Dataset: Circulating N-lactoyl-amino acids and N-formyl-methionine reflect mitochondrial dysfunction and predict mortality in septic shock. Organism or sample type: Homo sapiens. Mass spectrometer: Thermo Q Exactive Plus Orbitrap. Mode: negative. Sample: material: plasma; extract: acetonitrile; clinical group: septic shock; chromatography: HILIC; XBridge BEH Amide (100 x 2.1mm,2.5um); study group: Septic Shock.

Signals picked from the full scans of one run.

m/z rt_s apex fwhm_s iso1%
215.129 272 7.0e4 7 -
126.056 272 5.3e4 10 -
196.048 272 4.0e4 5 -
141.022 272 3.6e4 17 -
74.025 273 6.3e5 7 -
142.051 273 4.7e5 7 -
279.089 273 4.4e5 5 -
150.040 273 2.0e5 7 -
173.026 273 1.9e5 6 -
118.970 273 1.5e5 15 -
173.994 273 1.3e5 5 -
285.062 273 1.3e5 8 -
206.002 273 1.3e5 5 -
278.093 273 1.0e5 5 -
338.114 273 9.6e4 11 -
230.047 273 9.3e4 6 -
89.053 273 9.0e4 20 -
188.036 273 6.1e4 5 -
187.109 273 5.6e4 15 -
207.999 273 5.3e4 5 -
176.057 273 4.4e4 12 -
217.048 273 3.9e4 5 -
198.976 273 3.9e4 11 -
258.075 274 7.1e5 6 -
339.110 274 3.8e5 10 11
260.072 274 2.3e5 6 -
365.120 274 1.6e5 6 -
222.098 274 1.5e5 8 -
201.989 274 1.4e5 5 -
203.037 274 1.2e5 5 -
181.010 274 1.2e5 18 -
175.039 274 9.1e4 5 -
296.099 274 6.8e4 7 -
120.997 274 6.6e4 6 -
304.085 274 6.6e4 5 -
340.125 274 6.3e4 12 -
239.093 274 5.4e4 5 -
119.031 274 5.3e4 16 -
100.986 274 4.5e4 24 -
369.134 274 4.5e4 7 -
159.030 274 3.4e4 16 -
141.024 274 3.2e4 9 -
246.981 274 3.1e4 12 -
307.084 276 6.2e5 8 11
102.020 276 5.3e5 8 -
306.088 276 1.7e5 7 -
299.099 276 1.4e5 7 -
263.058 276 1.3e5 7 -
310.108 276 1.1e5 7 36
265.070 276 6.8e4 6 -
311.062 276 6.2e4 5 -
527.286 276 4.1e4 6 -
191.108 277 5.0e5 6 -
82.030 277 3.1e5 10 -
332.080 277 1.6e5 19 -
211.002 277 1.6e5 5 -
302.661 277 1.5e5 7 63
100.041 277 1.1e5 12 -
235.098 277 1.1e5 5 -
122.025 277 1.0e5 23 -
303.669 277 9.7e4 6 -
147.066 277 8.8e4 8 -
473.969 277 7.5e4 7 -
410.148 277 5.7e4 5 -
372.097 277 4.7e4 7 -
127.051 277 4.3e4 17 -
262.062 277 3.7e4 6 -
475.966 277 3.1e4 6 -
328.107 278 7.1e5 6 12
324.094 278 6.7e5 8 13
171.041 278 6.2e5 6 -
430.005 278 4.5e5 7 14
339.056 278 4.2e5 14 10
416.011 278 4.1e5 6 14
412.039 278 3.6e5 6 17
331.071 278 3.5e5 7 -
539.139 278 3.1e5 6 24
163.061 278 2.8e5 6 -
147.030 278 2.7e5 7 -
434.021 278 2.7e5 7 16
451.987 278 2.3e5 7 13
282.034 278 2.1e5 6 -
157.025 278 1.6e5 6 -
437.034 278 1.5e5 6 -
316.051 278 1.2e5 6 -
337.096 278 1.2e5 14 -
410.060 278 1.2e5 6 -
215.104 278 1.2e5 11 -
368.049 278 1.2e5 6 -
325.077 278 1.1e5 6 -
113.036 278 1.1e5 25 -
338.060 278 9.7e4 15 -
132.997 278 9.1e4 7 -
351.104 278 9.1e4 5 -
212.002 278 8.5e4 6 -
335.079 278 7.8e4 8 -
393.045 278 7.8e4 5 -
498.014 278 7.1e4 7 -
282.083 278 7.1e4 6 -
124.023 278 6.6e4 6 -
